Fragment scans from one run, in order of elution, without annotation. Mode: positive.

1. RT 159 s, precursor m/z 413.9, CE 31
strong (>30%): 397.2 396.1 395.2 367.3 355.2
medium (5-30%): 405.3 404.3 392.2 385.3 384.0 383.0 369.4 368.4 357.3 354.4 353.0 347.4 344.7 341.2 340.2 339.5 338.2 337.1 328.3 326.8 282.0 258.1 156.1

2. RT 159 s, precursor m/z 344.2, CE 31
strong (>30%): 327.2

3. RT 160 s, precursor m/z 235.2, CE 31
strong (>30%): 86.1
weak (<5%): 87.2

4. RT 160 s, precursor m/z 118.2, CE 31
strong (>30%): 72.1

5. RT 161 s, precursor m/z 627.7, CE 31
strong (>30%): 618.8 614.4
medium (5-30%): 618.0 615.0 613.3 612.2 586.7 582.3 578.6 569.4 566.9 559.1 558.2 556.5 553.1 552.1 540.3 511.7 447.2 431.1 430.0 402.0 385.2 384.2 201.1
weak (<5%): 606.3 592.8 413.2

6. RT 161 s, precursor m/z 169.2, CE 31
strong (>30%): 151.2
medium (5-30%): 150.2
weak (<5%): 152.2

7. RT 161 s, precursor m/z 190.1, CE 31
strong (>30%): 172.0
medium (5-30%): 190.0 173.0 144.1
weak (<5%): 162.1 145.1

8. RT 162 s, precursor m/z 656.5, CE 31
strong (>30%): 644.8
medium (5-30%): 647.5 643.2 636.8 623.1 595.5 591.0
weak (<5%): 646.8 644.1 638.7 637.7 632.3 630.9 630.2 628.3 627.5 623.8 618.5 586.7 564.2 563.2 546.2 528.2 518.3 416.2 319.1 245.2 217.2

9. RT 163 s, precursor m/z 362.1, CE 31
strong (>30%): 344.1

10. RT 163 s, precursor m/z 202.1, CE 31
strong (>30%): 156.1
medium (5-30%): 185.0 157.1 155.1 154.1
weak (<5%): 184.1

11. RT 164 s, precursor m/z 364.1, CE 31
strong (>30%): 346.1 345.1

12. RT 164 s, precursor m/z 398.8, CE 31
strong (>30%): 380.2 366.2 353.8 352.2 339.2 246.5 200.1
medium (5-30%): 389.9 382.0 380.9 371.1 355.5 343.9 341.2 335.2 326.3 323.7 314.3 309.4 308.4 307.4 291.5 278.1 275.5 264.1 243.9 180.1 117.1

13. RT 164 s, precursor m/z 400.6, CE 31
strong (>30%): 202.1 201.1 200.1
medium (5-30%): 383.3 341.4 286.3 285.6 268.2 154.1
weak (<5%): 385.1 381.2 368.4 367.5 357.3 353.5 349.0 331.3 300.1 295.2 264.1 252.0 248.1 239.1 215.2 197.2 196.2 156.3 155.6

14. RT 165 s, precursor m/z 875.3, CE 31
strong (>30%): 863.6 862.9 853.3 836.4 830.3 829.1 823.5 822.8 793.5 664.1
medium (5-30%): 857.0 848.7 837.5 831.2 826.6 825.8 824.7 817.6 794.3 789.3 787.7 755.2 721.4 720.5 691.2 674.2 665.2 546.1

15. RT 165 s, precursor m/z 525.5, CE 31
strong (>30%): 514.7 511.6 483.9
medium (5-30%): 515.7 476.6 416.1 319.2 245.1 217.1
weak (<5%): 518.0 510.9 506.6 504.3 502.6 501.2 500.3 495.3 484.9 473.0 427.3 395.4 359.1 341.2 323.2 227.1 199.1 181.1 156.2

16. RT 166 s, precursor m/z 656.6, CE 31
strong (>30%): 644.8
medium (5-30%): 647.6 643.2 623.3 595.4
weak (<5%): 644.0 639.8 638.7 637.2 636.4 632.6 630.3 627.6 624.1 612.6 596.3 591.1 586.6 569.9 569.2 564.3 563.1 546.3 545.2 416.2 319.2 245.2 217.1

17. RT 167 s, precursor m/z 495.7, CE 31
strong (>30%): 486.8 276.1 259.1
medium (5-30%): 487.5 482.3 449.4 277.1 260.2 242.1 165.1
weak (<5%): 474.1 465.4 454.2 451.1 450.4 441.5 440.7 437.4 426.5 351.5 350.2 315.0 305.0 274.8 248.0 186.2 166.1 156.1

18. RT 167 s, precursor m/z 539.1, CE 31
strong (>30%): 377.2

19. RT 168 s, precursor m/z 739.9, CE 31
strong (>30%): 681.5 674.3 645.1 644.4
medium (5-30%): 730.4 726.5 717.5 703.2 698.8 694.8 691.9 687.4 682.2 675.2 670.4 669.5 665.3 664.1 623.3 569.3 551.4 449.2 263.1 235.1
weak (<5%): 676.1 673.6 578.4 264.2

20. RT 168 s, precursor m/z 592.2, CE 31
strong (>30%): 511.7 483.9 263.1 235.2
medium (5-30%): 581.2 579.3 578.3 569.3 566.8 552.6 539.6 526.3 516.0 513.8 512.8 505.0 504.0 449.2 448.5 447.4 440.5 434.8 430.1 426.5 425.8 334.1
weak (<5%): 457.3 236.1

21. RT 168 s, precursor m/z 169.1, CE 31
strong (>30%): 151.1 150.1
weak (<5%): 152.1 141.2

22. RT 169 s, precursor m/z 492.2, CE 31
strong (>30%): 483.4 276.1 259.1
medium (5-30%): 474.5 449.3 440.8 277.1 260.1 242.1 165.2
weak (<5%): 484.4 482.5 480.7 478.7 475.2 473.2 468.9 465.7 457.6 443.2 432.6 430.6 423.5 412.7 350.3 243.1 166.2 156.1

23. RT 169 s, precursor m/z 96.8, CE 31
strong (>30%): 79.2 69.0 55.2
medium (5-30%): 67.3

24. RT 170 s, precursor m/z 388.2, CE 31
strong (>30%): 371.2

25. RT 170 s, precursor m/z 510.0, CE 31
strong (>30%): 458.9 454.5
medium (5-30%): 501.1 458.3 449.4 333.1 205.0 177.1
weak (<5%): 499.8 498.8 498.1 496.6 495.8 493.8 493.2 485.1 456.8 456.1 450.4 350.1 334.2 315.2 225.3 222.2 205.9 178.2

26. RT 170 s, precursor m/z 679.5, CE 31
strong (>30%): 605.5
medium (5-30%): 667.9 667.3 633.7 611.2 606.7 599.9 599.3 568.8 562.6 550.0 333.1 205.0
weak (<5%): 668.9 666.1 665.3 663.8 662.5 661.7 658.7 641.3 607.7 604.7 598.0 559.3 551.1 437.5 334.1

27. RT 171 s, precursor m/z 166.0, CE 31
strong (>30%): 149.2 148.6 138.1 133.0 120.1
medium (5-30%): 147.1 137.1 135.9 135.0 134.0 123.2 121.1 118.9
weak (<5%): 151.2 150.2 139.2 132.0 131.2 124.1 122.1 117.9 110.0 107.2 105.2 94.9

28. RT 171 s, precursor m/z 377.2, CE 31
strong (>30%): 243.1
medium (5-30%): 359.2 244.1
weak (<5%): 360.2 334.3

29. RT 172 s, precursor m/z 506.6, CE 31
strong (>30%): 455.3 451.0
medium (5-30%): 497.6 488.6 333.1 205.0 177.2
weak (<5%): 495.3 493.0 492.1 487.6 469.5 456.7 452.3 450.2 449.3 447.3 446.3 430.4 350.2 334.1 317.4 315.2 222.1 206.0 178.1

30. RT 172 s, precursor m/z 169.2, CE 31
strong (>30%): 151.1 150.2
weak (<5%): 152.1 141.1

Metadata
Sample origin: Rattus norvegicus
Mass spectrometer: Thermo Q Exactive Orbitrap
Method: positive mode, reversed phase C18-PFP
Material: brain tissue
Run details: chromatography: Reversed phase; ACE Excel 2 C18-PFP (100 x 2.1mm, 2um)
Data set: Cocaine administration and withdrawal
